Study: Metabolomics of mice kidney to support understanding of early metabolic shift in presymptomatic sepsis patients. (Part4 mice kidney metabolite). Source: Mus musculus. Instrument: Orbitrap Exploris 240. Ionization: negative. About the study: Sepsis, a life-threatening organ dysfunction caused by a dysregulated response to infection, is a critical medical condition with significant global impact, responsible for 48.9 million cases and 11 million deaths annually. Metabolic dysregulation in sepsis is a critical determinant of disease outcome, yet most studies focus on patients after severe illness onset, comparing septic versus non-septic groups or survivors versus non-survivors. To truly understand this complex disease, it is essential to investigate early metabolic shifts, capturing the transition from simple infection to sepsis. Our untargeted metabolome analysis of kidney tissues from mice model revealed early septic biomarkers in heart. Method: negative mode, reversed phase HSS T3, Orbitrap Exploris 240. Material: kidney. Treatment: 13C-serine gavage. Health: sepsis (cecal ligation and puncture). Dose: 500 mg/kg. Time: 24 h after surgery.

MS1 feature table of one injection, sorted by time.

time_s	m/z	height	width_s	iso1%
375	288.157	5.2e5	3	-
375	649.360	4.9e5	3	-
375	402.150	4.0e5	3	-
375	400.134	3.3e5	3	-
375	322.118	3.2e5	3	11
375	324.133	2.6e5	3	-
375	436.134	2.6e5	3	-
375	671.410	2.2e5	3	-
375	331.141	2.0e5	3	-
375	564.307	1.9e5	2	-
375	254.115	1.9e5	3	-
375	498.341	1.8e5	3	-
375	358.117	1.3e5	3	-
375	790.390	1.2e5	3	-
375	535.280	1.0e5	2	-
375	258.146	9.8e4	7	-
375	334.162	9.3e4	5	-
375	432.192	9.0e4	5	-
376	600.300	6.7e5	3	26
376	523.263	5.4e5	3	-
376	406.050	4.0e5	3	-
376	387.189	3.5e5	5	19
376	366.180	3.2e5	3	-
376	375.121	3.0e5	3	-
376	444.195	3.0e5	3	-
376	592.339	2.4e5	2	-
376	312.193	2.0e5	3	-
376	389.147	1.9e5	3	-
376	446.176	1.9e5	3	-
376	278.115	1.7e5	3	-
376	460.191	1.7e5	3	-
376	396.021	1.6e5	3	-
376	341.183	1.6e5	3	-
376	382.175	1.5e5	3	-
376	376.209	1.4e5	3	-
376	519.268	1.3e5	3	-
376	534.297	1.3e5	3	-
376	472.242	1.2e5	4	-
376	368.176	9.4e4	3	-
376	368.160	8.9e4	7	-
376	361.053	8.8e4	3	-
376	488.273	4.5e5	3	31
376	393.178	4.2e5	3	-
376	759.890	3.9e5	3	82
376	435.210	3.6e5	3	-
376	448.187	3.3e5	3	-
376	332.183	3.3e5	3	-
376	538.300	3.2e5	3	-
376	318.167	2.7e5	3	-
376	308.138	2.0e5	3	-
376	605.258	1.4e5	3	-
376	577.309	1.4e5	3	-
376	528.280	9.0e4	3	-
377	429.236	3.0e5	3	-
377	518.247	2.3e5	3	-
377	415.220	1.8e5	5	17
377	352.151	1.1e5	6	-
377	515.284	9.2e4	3	-
377	112.989	8.7e4	5	-
378	393.191	6.6e5	3	18
378	357.214	3.9e5	3	-
378	632.327	3.5e5	3	68
378	358.198	3.0e5	3	-
378	338.149	2.8e5	3	-
378	500.309	2.6e5	3	-
378	599.228	2.3e5	3	-
378	420.210	2.2e5	3	-
378	350.136	1.8e5	3	-
378	318.149	1.4e5	2	-
378	790.374	1.4e5	3	-
378	727.871	1.1e5	3	58
378	164.072	1.1e5	3	-
378	709.426	1.0e5	4	44
378	625.368	9.5e4	3	-
378	447.210	9.2e4	7	-
378	316.188	8.9e4	3	-
378	344.219	4.7e5	3	-
378	372.214	4.2e5	3	-
378	444.160	3.2e5	3	-
378	827.394	3.0e5	3	92
378	314.172	2.8e5	3	-
378	473.185	2.5e5	7	19
378	387.139	2.2e5	2	-
378	403.220	2.1e5	5	-
378	722.911	2.1e5	3	103
378	395.170	1.9e5	3	-
378	414.185	1.7e5	3	-
378	657.358	1.6e5	3	-
378	311.943	1.5e5	3	-
378	241.119	1.2e5	5	-
378	464.228	1.0e5	2	-
379	300.193	6.6e5	4	-
379	503.309	5.7e5	3	-
379	778.927	5.1e5	3	78
379	532.336	4.6e5	3	-
379	692.293	4.1e5	3	-
379	587.378	3.0e5	3	-
379	795.921	2.6e5	3	87
379	589.357	2.5e5	2	-
379	686.348	2.3e5	3	35
